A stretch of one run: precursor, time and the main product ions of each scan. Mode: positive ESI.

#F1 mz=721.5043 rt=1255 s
-----
184.1924,1.00;
185.0092,0.06;
309.2510,0.06;
481.4647,0.06;
578.7050,0.08;
580.5690,0.22;
596.8813,0.06;
597.6420,0.12;
601.9933,0.05;
622.4333,0.05;
663.6473,0.15;
703.5170,0.07
-----

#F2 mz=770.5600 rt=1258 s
-----
146.9818,0.23;
184.0733,1.00;
185.0770,0.05;
341.3056,0.06;
342.3086,0.06;
343.3114,0.04;
565.5189,0.13;
587.4997,0.13;
629.5417,0.19;
711.4893,0.06
-----

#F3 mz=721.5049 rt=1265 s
-----
184.0733,1.00;
185.0770,0.28;
186.0777,0.17
-----

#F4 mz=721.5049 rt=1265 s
-----
184.0238,1.00;
185.0485,0.29;
186.0298,0.18;
480.2930,0.05
-----

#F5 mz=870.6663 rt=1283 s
-----
104.1067,0.07;
146.9817,0.24;
165.1749,0.05;
184.0734,1.00;
191.8124,0.05;
305.9773,0.09;
343.0497,0.05;
376.4089,0.05;
442.4543,0.05;
447.9531,0.05;
490.3729,0.06;
515.3088,0.06;
604.2949,0.05;
687.5660,0.12;
706.6976,0.05;
725.4615,0.05;
751.5317,0.07;
811.5659,0.19
-----

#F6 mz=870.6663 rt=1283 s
-----
490.5132,0.05;
687.6415,0.06;
810.5043,0.05;
811.6477,1.00;
812.7777,0.35;
852.6113,0.06
-----

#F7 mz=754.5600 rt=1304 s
-----
361.2468,0.15;
362.2645,0.29;
363.2620,0.15;
392.3001,0.67;
393.2803,1.00;
394.2767,0.52;
735.6293,0.14;
736.5802,0.40
-----

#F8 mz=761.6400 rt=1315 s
-----
184.0204,1.00;
185.0163,0.26;
186.0267,0.08;
742.6596,0.06;
743.6829,0.13
-----

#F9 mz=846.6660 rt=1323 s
-----
93.9602,0.07;
146.9816,0.16;
179.9971,0.05;
184.0734,1.00;
186.0753,0.05;
194.8601,0.05;
267.0208,0.05;
389.0053,0.04;
499.1190,0.05;
543.8722,0.05;
641.5917,0.10;
663.5739,0.10;
787.5636,0.18
-----

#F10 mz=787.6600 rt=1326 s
-----
184.0423,1.00;
185.0068,0.24;
186.0297,0.09;
768.7090,0.05;
769.7332,0.15
-----

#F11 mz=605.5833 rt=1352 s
-----
299.2160,0.86;
346.2816,0.73;
569.7219,0.08;
570.5339,1.00;
587.9075,0.07;
588.5339,0.94
-----

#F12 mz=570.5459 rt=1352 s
-----
121.0602,0.05;
123.0931,0.06;
135.0454,0.11;
137.1124,0.05;
149.0509,0.09;
163.0644,0.04;
207.1666,0.04;
225.1689,0.49;
254.2723,0.28;
271.2889,0.11;
272.2921,1.00;
299.2481,0.38;
328.3248,0.18;
496.5218,0.09
-----

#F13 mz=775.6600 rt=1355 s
-----
184.0178,1.00;
184.9558,0.19;
756.6119,0.12;
757.6147,0.07
-----

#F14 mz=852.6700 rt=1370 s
-----
183.9914,1.00;
185.0003,0.19;
186.0218,0.05;
792.5469,0.12;
793.5698,0.16
-----

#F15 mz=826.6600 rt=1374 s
-----
184.0202,1.00;
185.0148,0.19;
186.0111,0.05;
767.5647,0.06
-----

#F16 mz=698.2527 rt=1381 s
-----
147.0658,0.14;
149.0450,0.48;
167.0557,0.06;
207.0325,0.22;
209.0119,0.05;
221.0847,1.00;
225.0431,0.62;
239.0952,0.32;
281.0512,0.42;
295.1035,0.28;
299.0618,0.29;
355.0702,0.10;
369.1224,0.11
-----

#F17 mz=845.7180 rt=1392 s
-----
184.0494,0.29;
530.6912,0.07;
606.7191,0.12;
607.3546,0.29;
612.7188,0.08;
630.6461,0.12;
660.3500,0.07;
662.5721,0.17;
677.3941,0.07;
785.8828,0.10;
786.7309,0.15;
787.6552,0.11;
809.6246,0.15;
816.2250,1.00;
817.0684,0.12;
827.8134,0.62;
828.6981,0.11;
836.6385,0.12
-----

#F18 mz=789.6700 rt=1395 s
-----
184.0711,1.00;
185.0492,0.19;
186.0494,0.04;
770.7084,0.13;
771.7421,0.10
-----

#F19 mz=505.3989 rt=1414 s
-----
371.1645,0.05;
445.1959,0.06;
447.2812,0.05;
487.6503,0.13;
488.6787,0.08;
496.8411,1.00;
497.4534,0.34
-----

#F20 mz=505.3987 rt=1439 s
-----
445.3378,0.05;
446.9190,0.10;
487.5043,0.11;
488.4284,0.07;
496.8150,1.00;
497.4604,0.34
-----

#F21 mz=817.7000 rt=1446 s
-----
184.0658,1.00;
185.0437,0.25;
186.0247,0.08;
798.7812,0.09;
799.7419,0.20
-----

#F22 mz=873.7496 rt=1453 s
-----
184.0954,0.13;
599.5591,0.18;
635.5081,0.46;
690.6350,0.41;
691.8536,0.09;
733.6893,0.13;
796.1735,0.09;
797.9327,0.13;
814.0522,0.13;
814.6974,0.42;
815.7155,1.00;
837.7996,0.28;
838.8352,0.12;
844.0155,0.14;
844.6840,0.14;
855.8486,0.46;
856.7672,0.18;
873.7568,0.67
-----

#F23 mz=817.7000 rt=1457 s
-----
184.0153,1.00;
185.0407,0.26;
186.0365,0.10;
799.7433,0.21;
817.7010,0.09
-----

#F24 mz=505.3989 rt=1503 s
-----
371.0134,0.06;
437.1327,0.05;
445.4128,0.04;
447.2707,0.13;
463.1154,0.05;
487.5901,0.06;
496.8170,1.00;
497.4264,0.31
-----

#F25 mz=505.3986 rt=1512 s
-----
447.1465,0.04;
461.3548,0.04;
487.3582,0.08;
496.8218,1.00;
497.4627,0.49
-----

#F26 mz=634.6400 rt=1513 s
-----
252.2687,0.10;
253.2721,0.13;
264.2687,0.76;
265.2720,1.00;
266.2752,0.28;
282.2791,0.20;
283.2826,0.24;
284.2855,0.07;
368.3885,0.10;
616.6367,0.19;
634.6451,0.16
-----

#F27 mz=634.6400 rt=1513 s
-----
264.2486,0.33;
265.2228,0.44;
266.2038,0.22;
283.2177,0.04;
604.6190,0.14;
615.8636,0.16;
616.6663,1.00;
634.6401,0.06
-----

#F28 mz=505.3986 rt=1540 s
-----
447.2262,0.04;
487.2920,0.10;
488.4519,0.08;
497.0008,1.00
-----

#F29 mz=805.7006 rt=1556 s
-----
99.9805,0.05;
177.1260,0.06;
184.0726,0.15;
310.1723,0.05;
370.3593,0.05;
382.7049,0.05;
529.6490,0.05;
639.5246,0.05;
763.3802,0.05;
787.5851,1.00
-----

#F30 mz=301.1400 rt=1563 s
-----
167.1121,0.27;
171.1131,0.38;
175.2270,0.20;
189.0693,0.39;
193.0890,0.13;
197.0010,0.14;
205.2595,0.10;
212.1444,0.09;
218.1683,0.11;
219.1424,0.23;
241.1879,0.60;
243.1243,0.28;
245.1691,1.00;
255.2074,0.51;
257.1531,0.20;
265.2755,0.31;
283.0675,0.78;
284.3386,0.35
-----

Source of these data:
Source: Homo sapiens
MS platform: LTQ Velos ETD
Clinical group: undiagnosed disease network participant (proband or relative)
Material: blood plasma
Method: LC-MS/MS lipidomics, positive mode
Study: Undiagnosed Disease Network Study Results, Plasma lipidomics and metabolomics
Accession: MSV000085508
